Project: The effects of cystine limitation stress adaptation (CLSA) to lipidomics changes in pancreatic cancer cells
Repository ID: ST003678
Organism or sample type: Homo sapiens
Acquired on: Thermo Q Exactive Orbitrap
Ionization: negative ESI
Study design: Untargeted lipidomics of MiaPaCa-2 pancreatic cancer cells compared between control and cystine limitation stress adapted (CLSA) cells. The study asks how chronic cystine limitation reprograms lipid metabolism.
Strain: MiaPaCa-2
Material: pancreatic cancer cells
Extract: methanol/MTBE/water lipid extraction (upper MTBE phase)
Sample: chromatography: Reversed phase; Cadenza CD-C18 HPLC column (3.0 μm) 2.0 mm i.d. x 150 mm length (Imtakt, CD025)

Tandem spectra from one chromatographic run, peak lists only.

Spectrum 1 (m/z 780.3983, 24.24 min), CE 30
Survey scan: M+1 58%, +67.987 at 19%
(61.9881 50)|(75.0838 53)|(78.9617 41)|(89.1123 52)|(115.0482 43)
(276.2167 49)|(305.2482 100)|(404.8415 47)|(508.7428 44)|(556.4493 44)
(567.3068 44)|(595.2639 48)|(633.9261 45)|(661.3328 49)|(671.5565 52)
(755.9932 55)

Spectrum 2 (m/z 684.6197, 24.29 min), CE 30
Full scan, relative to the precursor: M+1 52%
(54.0046 14)|(61.9882 100)|(63.9760 17)|(64.9007 15)|(119.0349 19)
(267.2330 36)|(285.0390 21)|(339.3271 24)|(360.0059 17)|(380.3544 22)
(382.3680 24)|(394.3695 34)|(556.5657 19)|(638.6101 68)

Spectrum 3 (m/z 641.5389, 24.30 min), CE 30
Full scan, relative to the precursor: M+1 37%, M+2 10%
(70.9586 100)|(90.0794 69)|(114.0274 66)|(144.9149 72)|(168.8548 75)
(387.1962 71)|(409.3171 70)

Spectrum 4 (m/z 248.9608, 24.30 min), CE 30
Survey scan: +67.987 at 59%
(103.9213 3)|(112.9867 100)|(228.9907 2)

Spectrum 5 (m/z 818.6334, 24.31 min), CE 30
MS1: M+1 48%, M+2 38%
(99.8806 85)|(262.8126 89)|(281.2496 85)|(618.5200 95)|(746.3140 85)
(767.1691 100)

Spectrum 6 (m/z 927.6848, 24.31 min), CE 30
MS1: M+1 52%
(87.0093 4)|(103.1124 4)|(112.9867 100)|(156.1928 4)|(197.1305 3)
(225.1909 4)|(262.2195 4)|(279.2329 7)|(398.8150 4)|(453.8675 3)
(503.6653 4)|(575.3955 4)|(595.9022 4)|(724.7491 4)|(799.6738 5)
(824.7065 4)

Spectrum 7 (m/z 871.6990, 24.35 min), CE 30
(61.9882 9)|(78.9594 42)|(87.0093 3)|(152.9967 7)|(168.0440 100)
(244.7482 2)|(253.2171 10)|(281.2488 24)|(282.2519 3)|(316.0250 2)
(365.3428 9)|(366.3467 13)|(811.6744 91)|(812.6782 12)|(813.9514 2)

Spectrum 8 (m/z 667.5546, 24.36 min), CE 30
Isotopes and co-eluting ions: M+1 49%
(64.9069 85)|(106.1382 78)|(219.1895 77)|(226.1665 100)|(281.0083 79)
(282.2621 84)|(338.7251 88)|(447.8962 84)

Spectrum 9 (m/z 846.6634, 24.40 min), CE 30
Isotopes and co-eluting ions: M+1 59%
(61.9882 16)|(70.0458 2)|(78.9594 12)|(152.9968 21)|(227.2022 9)
(255.2333 100)|(256.2361 5)|(281.2487 11)|(282.2522 11)|(283.2550 5)
(337.3113 19)|(339.3272 16)|(340.3306 20)|(341.3337 7)|(368.3636 3)
(548.4086 5)|(786.6489 2)

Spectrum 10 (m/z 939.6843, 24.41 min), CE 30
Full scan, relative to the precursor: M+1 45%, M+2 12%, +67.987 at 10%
(90.0044 2)|(112.9868 100)|(146.0833 2)|(168.0306 2)|(168.0438 3)
(227.8597 3)|(242.7567 2)|(360.9767 3)|(440.7312 2)|(441.8556 2)
(479.6704 3)|(574.7808 3)|(593.3858 2)|(648.6736 2)|(668.5880 3)
(811.6754 9)|(887.6192 3)

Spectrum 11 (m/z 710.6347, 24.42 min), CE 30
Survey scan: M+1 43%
(69.0903 100)|(69.0924 60)|(172.0167 13)|(189.0687 13)|(218.9345 13)
(306.0904 14)|(376.1135 14)

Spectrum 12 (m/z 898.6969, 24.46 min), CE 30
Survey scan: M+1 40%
(73.9947 4)|(112.9867 17)|(196.8009 4)|(232.1625 3)|(235.9344 4)
(253.2170 5)|(279.2331 37)|(281.2488 100)|(282.2513 4)|(303.2329 31)
(304.2368 27)|(305.2384 7)|(307.2626 4)|(465.2503 4)|(586.0130 4)

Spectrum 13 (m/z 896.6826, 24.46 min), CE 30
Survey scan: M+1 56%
(112.9867 7)|(259.2432 8)|(303.2333 100)|(304.2362 5)|(532.4126 4)
(550.4235 19)

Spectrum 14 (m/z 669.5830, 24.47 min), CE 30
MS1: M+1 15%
(61.9882 100)|(125.1075 4)|(319.9057 4)|(630.7281 4)

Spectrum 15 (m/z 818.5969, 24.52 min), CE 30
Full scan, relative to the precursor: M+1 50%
(61.9389 5)|(67.9982 5)|(68.0645 6)|(76.0313 5)|(78.9594 28)
(135.0698 4)|(152.9967 41)|(172.1064 6)|(228.8826 5)|(255.2332 100)
(281.2480 6)|(338.3042 5)|(339.3272 94)|(475.3181 6)|(493.3282 6)
(601.5067 6)|(634.2598 5)|(664.7482 7)|(674.7453 6)|(745.3573 5)

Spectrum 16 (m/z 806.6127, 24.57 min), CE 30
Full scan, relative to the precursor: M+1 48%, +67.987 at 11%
(140.0130 2)|(220.8678 2)|(259.2432 10)|(303.2332 100)|(326.9476 2)
(451.4391 2)|(502.3679 4)|(520.3790 16)|(520.4124 2)

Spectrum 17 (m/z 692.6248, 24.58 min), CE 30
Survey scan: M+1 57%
(61.9883 69)|(90.9750 50)|(97.9997 46)|(99.1368 54)|(104.9831 48)
(158.1042 48)|(282.2787 43)|(364.3566 47)|(373.4093 64)|(390.3744 100)
(462.8555 48)|(511.5074 47)|(535.0138 49)|(597.5603 63)|(690.2938 52)

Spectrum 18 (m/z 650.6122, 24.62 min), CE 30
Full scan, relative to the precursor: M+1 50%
(50.9535 73)|(52.9693 61)|(59.9791 63)|(61.9665 61)|(136.8965 69)
(171.9976 66)|(218.9929 65)|(227.9910 98)|(412.4340 65)|(540.1866 100)
(634.1828 79)

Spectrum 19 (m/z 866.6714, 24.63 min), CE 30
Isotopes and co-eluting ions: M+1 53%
(259.2431 8)|(303.2333 100)|(304.2370 4)|(397.8054 2)|(465.9698 2)
(502.4040 3)|(519.3768 2)|(520.4127 3)|(537.0214 2)|(717.7175 2)

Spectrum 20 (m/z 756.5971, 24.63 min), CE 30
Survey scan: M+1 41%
(66.9516 2)|(89.9733 3)|(105.0063 2)|(196.0389 3)|(255.2332 28)
(309.2806 18)|(337.3114 100)|(338.3154 2)|(436.2856 3)|(500.3528 3)
(623.4721 3)|(627.1959 2)|(642.0858 3)|(703.6996 2)

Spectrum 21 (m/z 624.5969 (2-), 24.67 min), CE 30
(86.6204 13)|(96.6184 14)|(97.2620 100)|(109.4102 14)|(126.3248 16)
(135.4054 15)|(155.0822 15)|(344.2670 13)|(596.4628 17)|(630.6466 17)
(659.8124 16)|(747.1199 17)|(847.0109 17)|(861.3552 22)|(894.1176 17)

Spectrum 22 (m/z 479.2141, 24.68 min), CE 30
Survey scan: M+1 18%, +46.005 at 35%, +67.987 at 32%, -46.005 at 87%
(61.9881 100)|(71.9387 59)|(97.0667 66)|(112.9865 71)|(161.9964 57)
(165.9250 59)|(197.2421 56)|(299.8302 60)|(385.2507 61)

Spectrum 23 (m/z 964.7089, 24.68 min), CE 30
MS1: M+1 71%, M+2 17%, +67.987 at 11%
(78.9594 2)|(168.0441 5)|(224.0695 6)|(259.2432 6)|(303.2333 100)
(304.2369 3)|(393.3742 51)|(618.4534 7)

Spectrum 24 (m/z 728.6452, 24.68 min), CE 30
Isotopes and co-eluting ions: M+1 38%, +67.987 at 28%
(61.9881 19)|(71.0139 28)|(101.0255 23)|(227.9227 16)|(227.9362 18)
(366.3752 62)|(367.3578 78)|(399.1442 17)|(408.3844 16)|(410.4003 34)
(422.4005 100)|(434.4012 17)|(457.9553 18)|(550.0707 19)|(579.2996 16)

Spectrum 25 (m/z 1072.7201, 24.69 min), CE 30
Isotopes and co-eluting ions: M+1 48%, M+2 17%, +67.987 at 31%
(89.0251 9)|(101.0254 10)|(112.9867 100)|(113.0254 4)|(179.0568 3)
(243.0489 3)|(371.0863 2)|(634.6141 3)|(834.3759 2)|(855.3286 2)
(864.6817 2)

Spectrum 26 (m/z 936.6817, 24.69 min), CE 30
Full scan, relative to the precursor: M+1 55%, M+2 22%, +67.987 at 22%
(110.0743 2)|(112.9867 100)|(192.0455 2)|(196.2338 2)|(271.0881 3)
(370.7784 3)|(380.6727 3)|(383.0707 3)|(392.2919 3)|(418.3390 3)
(439.7975 2)|(521.8734 3)|(529.2991 2)|(646.4725 3)|(685.3375 3)
(759.0492 3)|(869.3665 2)

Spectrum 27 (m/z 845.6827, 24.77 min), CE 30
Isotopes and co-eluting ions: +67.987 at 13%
(78.9594 32)|(152.9968 5)|(168.0440 100)|(281.2488 22)|(337.3107 9)
(339.3273 2)|(340.3307 3)|(785.6594 100)|(786.6616 11)

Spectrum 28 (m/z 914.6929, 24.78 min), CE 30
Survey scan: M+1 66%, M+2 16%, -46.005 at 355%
(112.9867 20)|(168.0440 6)|(224.0697 4)|(253.2176 18)|(255.2333 22)
(281.2488 100)|(282.2522 3)|(337.3115 4)|(365.3429 51)|(391.3584 13)
(393.3745 6)

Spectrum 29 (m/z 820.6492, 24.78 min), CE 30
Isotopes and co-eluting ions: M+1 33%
(173.0464 5)|(227.2025 2)|(255.2333 100)|(522.3926 3)

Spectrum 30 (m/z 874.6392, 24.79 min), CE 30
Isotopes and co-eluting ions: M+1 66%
(74.8739 4)|(82.0667 4)|(93.8582 4)|(101.0252 5)|(114.8460 5)
(140.0129 21)|(193.9481 5)|(196.0384 8)|(210.8641 5)|(229.1966 5)
(271.8793 4)|(283.2431 40)|(298.0201 5)|(327.2332 46)|(367.3587 100)
(368.3618 5)|(399.1344 4)|(462.4499 6)|(734.0866 5)|(736.9239 5)
(802.6796 5)|(857.4839 5)

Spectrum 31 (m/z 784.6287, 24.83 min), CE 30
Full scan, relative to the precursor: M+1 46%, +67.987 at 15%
(105.0732 4)|(175.1447 4)|(253.2172 34)|(281.2490 86)|(287.8672 4)
(336.3010 5)|(337.3119 100)|(351.8933 4)|(363.3274 17)|(417.4530 4)
(450.2486 4)|(464.3154 8)|(486.1648 5)

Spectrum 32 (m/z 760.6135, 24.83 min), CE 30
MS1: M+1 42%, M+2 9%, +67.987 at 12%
(67.0935 2)|(68.9958 37)|(72.8814 3)|(72.8838 2)|(75.9476 2)
(85.0581 2)|(112.9867 100)|(146.9334 3)|(153.0863 2)|(255.2329 19)
(412.7653 2)|(510.9815 2)|(618.5064 2)|(701.3735 2)

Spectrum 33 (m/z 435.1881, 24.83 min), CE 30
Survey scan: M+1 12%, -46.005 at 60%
(53.0763 38)|(61.9882 56)|(69.9702 100)|(82.9876 32)|(87.0093 48)
(99.0462 38)|(140.1254 35)|(174.9830 33)|(290.9866 63)

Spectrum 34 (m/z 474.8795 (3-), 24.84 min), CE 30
(112.9866 100)|(140.3862 39)|(141.6170 36)|(143.3960 38)|(150.9832 41)
(152.8950 42)|(172.6958 46)|(219.5547 41)|(221.9224 37)|(325.6164 42)
(402.2746 47)|(468.6668 39)|(472.4970 39)|(540.8391 42)|(606.7886 46)
(664.8080 42)|(699.8243 45)|(757.2639 47)|(869.1105 46)|(1052.7656 48)
(1133.3865 52)|(1178.3999 51)|(1247.0277 47)

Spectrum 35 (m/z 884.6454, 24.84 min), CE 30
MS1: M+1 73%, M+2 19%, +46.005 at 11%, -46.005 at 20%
(78.9594 30)|(131.9310 5)|(152.9968 53)|(281.2486 43)|(379.3588 100)
(393.3735 6)|(400.0778 5)|(402.8927 5)|(515.3501 20)|(533.3659 6)
(661.8335 5)|(672.4160 5)

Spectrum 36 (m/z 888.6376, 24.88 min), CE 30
(112.9867 34)|(168.0435 3)|(224.0695 3)|(227.2022 50)|(255.2332 100)
(365.3427 43)|(393.3744 13)|(786.5611 2)|(845.7660 2)

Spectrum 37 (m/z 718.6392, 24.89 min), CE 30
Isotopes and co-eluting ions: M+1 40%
(63.0710 20)|(118.0517 22)|(120.8420 20)|(375.3633 32)|(389.6875 25)
(418.4064 100)|(537.9358 31)|(669.6383 26)

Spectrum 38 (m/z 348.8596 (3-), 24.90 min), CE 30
(76.9080 30)|(79.1354 28)|(81.4568 31)|(84.9546 29)|(86.5244 31)
(87.0094 35)|(88.2608 30)|(90.9308 31)|(97.0667 36)|(97.2599 48)
(97.2627 100)|(99.9269 36)|(109.3250 33)|(113.0618 62)|(131.5266 35)
(136.8912 30)|(145.0520 36)|(162.9345 80)|(165.8806 31)|(173.8780 36)
(186.6644 35)|(204.9933 32)|(224.9986 45)|(225.0150 52)|(279.0941 36)
(324.7263 43)|(404.6673 34)|(595.4411 35)|(848.7334 38)|(992.7271 37)

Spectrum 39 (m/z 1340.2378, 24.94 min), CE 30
(102.9888 3)|(237.2224 15)|(263.2383 15)|(347.3320 11)|(355.7136 3)
(364.3589 13)|(365.3433 11)|(390.3742 48)|(406.3698 6)|(459.6833 3)
(598.5949 5)|(614.5913 6)|(616.6068 19)|(646.5610 4)|(646.6166 100)
(647.6201 13)|(1133.9895 4)

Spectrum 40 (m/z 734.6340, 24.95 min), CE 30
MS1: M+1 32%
(52.9043 4)|(62.0908 5)|(68.9902 5)|(87.0094 100)|(268.7792 5)
(292.9500 5)|(305.1924 5)|(348.0489 5)|(408.1495 5)|(645.5582 5)
(719.6820 5)
